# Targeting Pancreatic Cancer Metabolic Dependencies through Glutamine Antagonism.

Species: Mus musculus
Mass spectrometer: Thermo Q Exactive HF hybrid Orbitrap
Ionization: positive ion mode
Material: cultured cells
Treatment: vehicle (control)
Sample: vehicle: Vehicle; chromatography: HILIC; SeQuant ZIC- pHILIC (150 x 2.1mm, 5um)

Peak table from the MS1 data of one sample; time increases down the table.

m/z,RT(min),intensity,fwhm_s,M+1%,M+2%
121.9041,0.14,8.1e4,4,-,-
121.9491,0.14,7.4e4,4,-,-
78.0213,0.14,5.8e4,9,-,-
78.0333,0.14,5.3e4,6,-,-
121.9274,0.14,3.7e4,12,-,-
121.9704,0.14,3.1e4,6,-,-
179.0638,0.16,2.0e5,8,-,-
90.0556,0.16,1.2e5,9,-,-
121.9289,0.16,8.9e4,9,-,-
266.2317,0.16,7.6e4,5,-,-
122.0846,0.16,7.3e4,8,-,-
159.1129,0.16,7.0e4,14,-,-
78.0231,0.16,6.1e4,12,-,-
256.2626,0.16,5.5e4,7,-,-
78.0459,0.16,5.4e4,13,-,-
184.1121,0.16,5.2e4,5,-,-
161.0713,0.16,4.4e4,8,-,-
127.0727,0.16,4.3e4,5,-,-
157.1338,0.16,4.2e4,5,-,-
187.1266,0.16,3.7e4,11,-,-
78.0348,0.16,3.7e4,8,-,-
121.9076,0.16,3.4e4,8,-,-
182.0847,0.19,4.0e4,7,-,-
137.0458,0.19,3.4e4,16,-,-
170.0965,0.25,1.2e5,24,-,-
136.0216,0.25,4.7e4,12,-,-
102.0553,0.29,5.4e4,23,-,-
124.0395,0.32,4.6e4,18,-,-
107.0706,0.34,4.9e4,24,-,-
217.1068,0.36,9.8e4,31,-,-
121.9274,0.38,3.5e4,7,-,-
249.1843,0.47,4.1e4,99,-,-
121.9282,0.47,3.3e4,8,-,-
187.1229,0.50,4.0e4,56,-,-
121.9055,0.63,3.5e4,35,-,-
252.0482,0.69,3.6e4,45,-,-
121.9256,0.69,3.5e4,7,-,-
103.9557,0.74,8.2e4,66,-,-
212.0386,0.85,5.9e4,60,-,-
212.1495,0.85,4.3e4,13,-,-
121.9521,0.85,3.1e4,7,-,-
121.9302,0.87,3.7e4,7,-,-
98.0717,0.89,2.2e5,5,-,-
140.0817,0.89,7.7e4,7,-,-
101.0713,0.89,5.8e4,7,-,-
110.0716,0.89,5.2e4,5,-,-
122.0714,0.89,3.8e4,7,-,-
73.0768,0.89,3.2e4,4,-,-
121.9287,0.94,3.8e4,15,-,-
169.0722,0.94,3.1e4,113,-,-
121.9493,0.98,3.4e4,5,-,-
121.9052,1.00,3.2e4,9,-,-
190.0504,1.05,3.8e4,108,-,-
121.9327,1.09,3.8e4,8,-,-
252.0480,1.11,4.1e4,38,-,-
206.0246,1.13,1.1e5,111,-,-
212.1523,1.13,3.9e4,9,-,-
121.9308,1.16,3.9e4,11,-,-
339.6197,1.16,3.1e4,82,-,-
121.9268,1.20,3.8e4,8,-,-
78.0215,1.22,3.2e4,8,-,-
212.1508,1.24,6.5e4,28,-,-
78.0460,1.27,3.2e4,12,-,-
103.9557,1.38,9.2e4,49,-,-
121.9290,1.40,4.1e4,15,-,-
121.9072,1.40,3.4e4,31,-,-
251.0537,1.45,5.1e4,108,-,-
212.0401,1.52,4.9e4,10,-,-
121.9077,1.52,3.2e4,17,-,-
121.9298,1.57,3.9e4,13,-,-
212.0339,1.61,7.6e4,110,-,-
121.9518,1.61,3.3e4,39,-,-
78.0227,1.61,3.1e4,7,-,-
139.0501,1.63,3.9e4,120,-,-
121.9076,1.66,3.3e4,15,-,-
121.9303,1.68,4.4e4,13,-,-
105.9539,1.70,4.0e4,133,-,-
78.0241,1.70,3.3e4,22,-,-
446.1667,1.72,6.9e4,72,-,-
166.9749,1.75,5.3e4,110,-,-
78.0462,1.75,3.2e4,23,-,-
173.1648,1.77,4.3e4,126,-,-
252.0484,1.84,4.1e4,51,-,-
121.9281,1.86,4.3e4,14,-,-
157.1698,1.90,3.5e4,63,-,-
461.1369,1.92,4.4e4,70,-,-
145.9854,1.95,1.5e5,130,-,-
335.1295,1.95,3.6e4,109,-,-
405.1982,1.97,7.7e4,112,-,-
447.1590,1.99,3.8e4,100,-,-
147.9836,2.01,5.9e4,107,-,-
78.0232,2.03,3.3e4,8,-,-
193.0948,2.08,5.6e4,107,-,-
423.1812,2.12,1.8e5,58,15,-
212.0404,2.12,7.4e4,7,-,-
91.0296,2.12,5.2e4,118,-,-
212.1504,2.14,1.0e5,17,-,-
193.1335,2.14,9.3e4,189,-,-
532.4376,2.16,5.5e4,117,-,-
228.1226,2.16,4.3e4,9,-,-
